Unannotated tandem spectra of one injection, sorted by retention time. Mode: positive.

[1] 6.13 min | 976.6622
544.3339  100; 485.2612  39; 104.1081  38; 545.3397  35; 184.0743  26; 510.3527  23; 522.3562  17; 518.3193  16; 511.3587  13; 506.3249  12; 486.2653  10; 516.3168  10; 546.3415  9; 523.3524  6; 543.2615  6; 545.2480  6; 507.3320  5; 510.2882  5; 459.2389  4; 517.3187  4; 105.1104  4; 487.2732  3; 492.3447  3; 544.1703  3; 487.2428  3; 515.3203  3; 485.3229  3; 512.3612  3; 146.9783  3; 519.3210  3; 185.0759  3; 524.3355  2; 381.3126  2; 508.3342  2; 397.3068  2; 487.3349  2

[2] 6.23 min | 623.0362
540.0065  100; 623.0319  92; 184.0743  51; 477.9912  33; 558.0191  33; 475.9914  24; 455.9862  23; 393.9691  20; 541.0142  18; 415.9760  17; 351.2539  16; 413.9763  14; 331.9525  13; 289.9476  9; 291.9380  8; 351.9619  8; 457.9768  8; 321.2393  7; 352.2466  7; 397.3120  6; 184.0380  6; 353.2613  6; 323.2208  6; 353.9616  6; 329.9566  6; 478.9908  5; 322.2388  5; 559.0159  5; 287.9430  5; 332.9408  5; 602.0356  5; 269.9407  5; 496.0060  4; 414.9538  4; 395.9700  4; 311.9440  4

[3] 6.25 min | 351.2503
351.2492  100; 349.2317  9; 349.2089  9; 184.0740  5; 221.0951  4; 223.1657  4; 292.2160  3; 259.1818  3; 349.1300  3; 123.0448  3; 172.9582  3

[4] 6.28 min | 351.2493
351.2493  100; 349.2174  6; 184.0660  4; 289.2371  4; 275.1152  4; 109.0456  3; 349.1680  3; 239.0495  3; 265.2717  3; 133.0978  3; 221.0801  3; 237.1021  3; 283.0613  3; 123.0825  2; 95.0863  2; 124.9973  2; 327.1615  2

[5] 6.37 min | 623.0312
540.0047  100; 623.0351  85; 477.9906  44; 184.0714  41; 558.0211  32; 475.9963  26; 393.9712  26; 455.9918  24; 413.9789  18; 415.9699  15; 331.9550  14; 541.0018  10; 351.9550  10; 289.9445  10; 559.0199  8; 353.9583  7; 204.9742  6; 351.2466  6; 352.9522  6; 287.9465  5; 290.9263  5; 371.9655  5; 268.9929  5; 292.9245  5; 457.9914  5; 373.9597  5; 291.9417  4; 125.9942  4; 329.9589  4; 333.9417  4; 413.9290  4; 495.9929  4; 248.9794  4; 416.9521  4; 352.2505  4; 269.9411  4

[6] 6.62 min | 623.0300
540.0065  100; 623.0323  84; 477.9937  42; 558.0185  34; 475.9965  26; 620.4433  25; 393.9727  25; 184.0733  23; 619.4375  16; 413.9773  15; 455.9781  14; 415.9704  14; 541.0060  11; 331.9522  10; 351.9624  10; 289.9456  7; 337.2375  7; 395.9665  6; 478.9953  6; 297.2401  6; 457.9832  6; 621.4424  6; 269.9382  5; 341.2641  5; 416.9677  5; 373.9565  5; 559.0056  5; 352.9474  5; 290.9367  4; 353.9554  4; 274.9330  4; 351.2520  4; 248.9877  4; 520.0071  4; 321.2332  4; 333.9373  4

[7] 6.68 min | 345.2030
345.2006  100; 184.0796  21; 95.0826  10; 264.2590  9; 144.9910  8; 327.0843  7; 98.9796  6; 201.1271  6; 117.0598  6; 173.1303  6; 205.1963  6; 203.0990  6; 153.0953  6; 185.1283  5; 277.2178  5; 315.1405  5

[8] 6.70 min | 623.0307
540.0068  100; 623.0303  90; 477.9867  48; 558.0170  43; 393.9712  28; 413.9814  24; 455.9820  22; 475.9928  22; 184.0759  19; 331.9530  16; 415.9704  14; 345.2001  13; 540.9973  12; 478.9900  11; 620.4424  10; 289.9429  10; 351.9578  9; 353.9565  9; 321.2444  8; 457.9810  8; 391.9750  6; 291.9444  5; 287.9454  5; 414.9830  5; 395.9614  5; 292.9269  5; 125.9894  5; 333.9497  5; 373.9577  5; 246.9230  5; 416.9637  5; 371.9617  4; 269.9446  4; 245.9391  4; 204.9723  4; 311.9361  4

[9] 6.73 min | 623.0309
540.0084  100; 623.0318  99; 477.9907  42; 558.0194  32; 393.9692  32; 184.0731  24; 397.3100  23; 455.9863  23; 475.9915  17; 415.9686  17; 331.9477  14; 541.0098  10; 398.3096  10; 413.9728  9; 329.9586  9; 291.9344  7; 620.4418  7; 351.9547  7; 289.9499  7; 457.9741  6; 373.9564  6; 269.9370  6; 353.9411  6; 345.1998  6; 478.9814  5; 333.9592  5; 416.9617  5; 495.9928  5; 248.9864  5; 393.9211  5; 204.9754  4; 354.9444  4; 337.2265  4; 287.9349  4; 619.4304  4; 245.9416  4

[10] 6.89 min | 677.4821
677.4804  100; 184.0734  48; 351.2583  2; 307.2291  2; 185.0737  2; 391.1923  2; 365.2654  2; 353.2522  2; 125.0005  2; 308.2340  2; 675.4646  1; 145.1032  1; 243.1164  1; 675.4242  1; 393.2599  1; 394.2074  1; 307.1975  1; 397.2963  1; 395.2372  1; 355.2039  1; 349.2280  1; 275.1888  1; 313.2682  1; 505.3000  1; 674.4056  1; 674.4383  1; 395.2961  1; 497.0903  1

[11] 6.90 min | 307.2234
307.2229  100; 303.1828  14; 285.1733  10; 107.0858  8; 180.1082  6; 305.2443  5; 123.0830  5; 194.1965  5; 105.0551  4; 264.1466  4; 131.0883  4; 248.2083  4

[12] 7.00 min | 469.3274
469.3247  100; 105.0698  5; 184.0715  4; 161.0643  4; 335.2592  4; 247.0872  3; 272.2334  3; 133.1017  3; 435.3218  3

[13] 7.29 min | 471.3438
471.3389  100; 184.0733  19; 104.1119  9; 393.1956  8; 122.0383  7; 145.0916  6; 147.1239  6; 392.2456  6; 155.1106  6; 103.0518  6; 403.1552  6; 440.3463  5; 453.3422  5; 469.3649  5; 237.1607  5; 469.3248  5; 171.1120  5; 152.1369  5; 203.0952  5; 258.1274  5; 258.2372  5

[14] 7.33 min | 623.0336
623.0298  100; 540.0035  99; 477.9890  48; 558.0193  32; 475.9898  26; 184.0759  23; 455.9879  22; 393.9669  20; 331.9516  17; 413.9695  16; 415.9713  14; 541.0060  14; 335.2519  13; 289.9397  12; 351.9613  12; 287.9417  10; 309.9508  10; 333.9477  9; 291.9386  7; 204.9729  7; 478.9758  7; 559.0214  7; 329.9618  7; 269.9364  6; 373.9570  6; 371.2163  6; 457.9909  6; 539.8760  6; 415.9219  6; 416.9528  6; 267.9369  5; 311.9445  5; 414.9695  5; 248.9785  5; 457.9461  5; 292.9182  5

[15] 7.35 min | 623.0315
540.0067  100; 623.0320  95; 558.0169  35; 477.9900  30; 393.9656  22; 475.9952  22; 184.0735  19; 455.9894  17; 331.9555  15; 413.9616  14; 335.2569  13; 289.9431  12; 457.9842  11; 541.0059  11; 415.9683  11; 351.9651  9; 478.9780  8; 332.9415  7; 333.9387  7; 248.9783  6; 204.9722  6; 353.9608  6; 269.9413  6; 247.9257  6; 290.9219  5; 494.0010  5; 540.9494  5; 311.9446  5; 602.0237  5; 206.9703  5; 373.9614  4; 539.8835  4; 395.9661  4; 620.4055  4; 371.9567  4; 287.9331  4

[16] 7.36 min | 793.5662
184.0736  100; 793.5601  80; 413.3439  10; 263.2357  5; 185.0770  5; 184.0240  4; 413.2749  3; 335.2511  3; 347.1985  3; 186.0763  3; 371.2292  3; 163.1525  2; 471.3277  2; 243.2085  2

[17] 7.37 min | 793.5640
184.0739  100; 793.5581  52; 185.0776  11; 413.3408  4; 186.0766  3; 487.3352  3; 496.3300  3; 414.3271  2; 471.3417  2; 411.3259  2

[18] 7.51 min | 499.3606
499.3614  100; 184.0743  21; 457.3337  5; 104.1128  4; 455.3072  3; 496.3565  2; 225.1147  2; 497.2432  2; 185.0755  2; 104.0985  2; 102.0602  2; 243.0991  2; 271.1006  2; 181.1296  2; 225.0945  2; 440.3169  2; 174.9914  2; 373.2314  1; 458.3467  1; 439.3155  1; 306.0658  1; 172.1072  1; 239.2292  1; 483.3459  1; 497.3258  1

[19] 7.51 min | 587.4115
587.4108  100; 335.2464  8; 140.0706  8; 585.3801  5; 105.0567  5; 187.1367  5; 327.1768  4; 553.3360  4; 169.0432  4; 184.0740  4; 584.3766  4; 167.0261  4; 309.1699  4; 239.0310  4; 516.2010  4; 301.2162  4; 243.2182  3; 244.1306  3; 400.2928  3; 504.3223  3

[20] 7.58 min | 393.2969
184.0690  100; 353.2392  69; 95.0861  56; 162.1371  55; 271.2429  52; 163.0333  50; 147.1106  50; 98.9847  49; 104.1025  49; 157.9905  48

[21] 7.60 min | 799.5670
184.0732  100; 799.5665  80; 797.5543  30; 473.3186  10; 349.2325  9; 474.3238  7; 140.0660  7; 471.3072  6; 350.2317  5; 615.4624  5; 339.2894  5; 459.2443  5; 349.2020  5; 146.9802  4; 185.0754  4; 487.3332  4; 186.0540  4; 797.4093  3; 796.5165  3; 739.4229  3; 489.3528  3; 204.0792  3; 618.4289  3; 384.1591  3; 441.2445  3; 393.2912  2; 475.3393  2; 765.5275  2; 743.4335  2; 797.3011  2; 796.4549  2; 504.2888  2; 109.1021  2; 457.3087  2; 141.0725  2; 161.1319  2

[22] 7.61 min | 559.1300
559.1299  100; 184.0672  5; 287.0033  4; 301.0598  4; 281.1442  4; 357.0634  4; 225.0403  4; 557.3469  4; 375.0577  4; 267.1129  4; 285.0018  3; 504.2950  3; 300.0382  3; 223.0606  3; 227.0477  3; 557.3232  3; 299.0682  3; 183.1202  3; 300.0603  3; 302.0534  3; 126.0244  2; 215.1766  2; 288.0026  2; 145.0990  2; 209.0969  2; 220.1113  2; 377.2911  2; 556.5277  2; 359.0535  2; 195.0962  2; 301.2029  2; 282.1501  2; 208.1469  2; 226.0413  2; 131.0404  2; 228.0494  2

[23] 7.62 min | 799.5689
184.0740  100; 799.5742  55; 797.5596  38; 473.3189  19; 185.0806  9; 796.5453  8; 474.3383  8; 349.2369  8; 471.3390  6; 797.3987  5; 204.0942  5; 796.4911  5; 443.2978  5; 471.2560  4; 472.3209  4; 146.9865  4; 459.2423  4; 407.2778  4; 381.2995  3; 473.2346  3; 347.2252  3; 251.1802  3; 284.2570  3; 505.2765  3; 520.3361  3; 473.0628  3; 124.9984  3; 140.0651  3; 404.3386  3; 501.2209  3; 350.2401  3; 373.2139  3; 461.2833  3; 506.3322  3; 105.1122  3; 337.1259  3

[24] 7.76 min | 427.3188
427.3136  100; 385.2405  5; 126.0294  3; 157.0920  3; 317.2507  3; 95.0865  3; 319.1037  3; 357.3080  3; 165.0934  3; 215.1523  3; 227.1934  3; 195.1188  2; 271.2026  2; 184.0660  2

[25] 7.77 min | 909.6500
909.6557  100; 184.0742  46; 283.0131  16; 907.5051  9; 905.6662  8; 305.9856  8; 501.2695  8; 104.1073  7; 211.0997  7; 329.1764  7; 906.6066  7; 144.0609  6; 286.9874  6; 225.0992  6; 493.3345  6; 427.3185  5; 568.2044  5; 848.5522  5; 111.0437  5; 341.1240  5; 524.2901  5; 268.1290  5; 493.2841  5

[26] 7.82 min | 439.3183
439.3147  100; 437.3029  5; 341.3089  5; 127.0114  5; 105.0772  5; 436.3427  4; 164.0417  4; 121.0661  4; 137.1266  4; 163.1208  4; 149.1404  4; 184.0734  4

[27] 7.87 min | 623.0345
540.0047  100; 623.0313  81; 477.9859  46; 558.0170  30; 475.9911  26; 413.9739  19; 393.9706  18; 455.9879  16; 541.0056  15; 415.9749  14; 289.9402  10; 184.0750  9; 351.9599  9; 457.9770  8; 353.9482  8; 331.9560  8; 539.9142  6; 269.9308  6; 395.9557  6; 478.9644  5; 494.0070  5; 411.9796  5; 287.9434  5; 391.9799  5; 559.0084  4; 329.9559  4; 291.9422  4; 476.9928  4; 352.9360  4; 212.9196  4; 416.9798  4; 495.9978  3; 290.9232  3; 373.9546  3; 248.9826  3; 191.9573  3

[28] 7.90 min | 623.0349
540.0069  100; 623.0297  77; 477.9922  40; 393.9716  30; 558.0150  29; 455.9848  21; 475.9887  20; 415.9725  16; 413.9771  15; 289.9411  15; 541.0125  14; 331.9570  13; 457.9813  12; 351.9632  11; 539.9213  9; 269.9379  9; 353.9545  7; 333.9448  7; 478.9977  7; 349.9621  7; 395.9728  6; 245.9328  6; 287.9468  6; 478.9684  5; 291.9406  5; 411.9846  5; 455.9214  5; 620.4564  5; 542.0173  4; 329.9592  4; 391.9796  4; 290.9243  4; 290.0075  4; 184.0778  4; 539.8740  4; 311.9547  4

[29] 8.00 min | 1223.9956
423.3209  100; 441.3329  33; 424.3244  29; 442.3362  11; 464.3495  7; 823.6588  4; 425.3260  4; 824.6578  3

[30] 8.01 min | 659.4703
659.4686  100; 184.0723  25; 657.4381  11; 657.3989  11; 656.4659  4; 347.2244  3; 639.4134  3; 345.2421  3; 365.2039  3; 264.2612  2; 295.2112  2; 123.1168  2; 367.1410  2; 198.1479  2; 414.2828  2; 225.0896  2; 175.0780  2; 121.0674  2; 109.0946  2; 125.0083  2; 332.1214  2; 177.1722  2; 313.2355  2; 644.3995  2

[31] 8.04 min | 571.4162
571.4150  100; 184.0736  4; 283.2663  3; 173.1306  3; 367.3215  3; 263.1283  2; 569.3198  2; 202.0499  2; 307.1868  2; 568.5340  2; 301.2192  2; 109.1021  2; 123.0174  2; 315.2460  2; 541.2932  2; 209.1888  2; 123.1139  2; 342.2013  2; 209.0952  2; 367.1711  2

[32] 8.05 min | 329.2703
184.0738  100; 264.2674  53; 265.2723  11; 236.2396  9; 185.0784  8; 125.0000  6; 327.0779  4; 228.2173  3; 104.1090  3; 233.0306  3; 264.2058  2; 229.2420  2; 237.2522  2; 309.1893  2

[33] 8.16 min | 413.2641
413.2674  100; 301.1414  51; 189.0187  28; 184.0748  21; 302.1442  12; 253.2015  8; 397.3332  7; 100.0808  7; 397.2841  7; 175.1154  6; 123.1196  6; 108.0564  6; 131.0839  5; 317.2523  5; 301.2130  5; 145.0998  5; 353.3143  5; 163.1158  5

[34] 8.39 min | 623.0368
540.0040  100; 623.0337  97; 477.9898  53; 558.0184  35; 393.9742  30; 455.9862  24; 475.9955  17; 541.0117  17; 413.9756  16; 415.9717  12; 331.9565  11; 289.9421  11; 351.9626  8; 353.9500  7; 274.9354  6; 291.9412  6; 269.9338  6; 395.9669  6; 478.9946  5; 621.4009  5; 457.9709  5; 602.0255  5; 391.9744  5; 311.9394  4; 290.9378  4; 309.9523  4; 354.9435  4; 287.9553  4; 206.9675  4; 245.9400  4; 352.9442  4; 477.0124  4; 373.9565  4; 185.9513  4; 559.0221  3; 621.4654  3

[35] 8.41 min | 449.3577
449.3568  100; 447.3629  15; 184.0635  8; 115.0768  6; 207.0115  6; 411.2933  5; 110.1047  5; 183.1232  5; 332.2125  5

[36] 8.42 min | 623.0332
540.0068  100; 623.0323  83; 477.9875  34; 558.0166  26; 393.9713  24; 475.9958  22; 455.9910  21; 413.9838  13; 541.0121  13; 331.9547  13; 289.9403  10; 351.9570  9; 204.9763  7; 415.9858  7; 457.9884  6; 352.9339  6; 287.9459  6; 415.9530  6; 285.9536  5; 478.9936  5; 353.9439  5; 411.9783  5; 274.9308  4; 602.0256  4; 333.9494  4; 309.9634  4; 125.9930  4; 414.9687  4; 291.9441  4; 416.9614  4; 542.0298  4; 289.9996  4; 371.9719  4; 373.9637  4; 290.9240  4; 539.8328  4

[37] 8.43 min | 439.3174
439.3212  100; 175.0974  6; 107.0634  5; 155.0156  5; 221.0870  5; 170.0933  4; 136.1203  4; 150.1252  4; 283.2489  4; 219.2198  4; 110.9464  4; 240.2645  4; 191.1717  4; 368.4044  4

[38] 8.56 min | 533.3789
239.1234  100; 531.4028  14; 211.0926  10; 241.1468  9; 240.1363  8; 184.8836  8; 531.3441  7; 184.0560  6; 343.8260  6; 530.4551  6; 240.1006  6; 239.0802  6; 253.1974  5; 162.0958  5; 167.0535  5; 220.9876  5; 262.2632  5; 272.1156  5; 213.1603  5

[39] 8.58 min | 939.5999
939.6017  100; 184.0747  27; 305.9822  6; 584.2909  5; 937.5943  5; 211.0979  4; 305.9579  4; 327.7573  4; 802.5392  4; 323.3942  4; 213.1351  4; 345.1964  4; 533.0881  4; 738.5370  4

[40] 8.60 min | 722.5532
722.5522  100; 184.0715  17; 469.2932  2; 203.0532  2; 119.0870  2; 185.0699  2; 720.5289  2; 720.3861  1; 125.0948  1; 543.4874  1; 412.3323  1; 719.4966  1; 219.1648  1; 335.2790  1; 425.3177  1; 560.4938  1; 361.2317  1; 542.4276  1; 251.2348  1; 542.4887  1; 319.2298  1; 364.2303  1; 287.2184  1; 412.2327  1; 155.0842  1; 257.2066  1; 720.4500  1; 381.9941  1; 397.3093  1; 422.3131  1; 695.4729  1; 391.1815  1

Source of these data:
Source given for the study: animalia
Mass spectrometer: maXis
Preparation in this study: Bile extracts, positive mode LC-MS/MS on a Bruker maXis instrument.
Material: bile
Method: positive mode LC-MS/MS, maXis
Project: Bile Extracts from over 1600 animals Positive mode
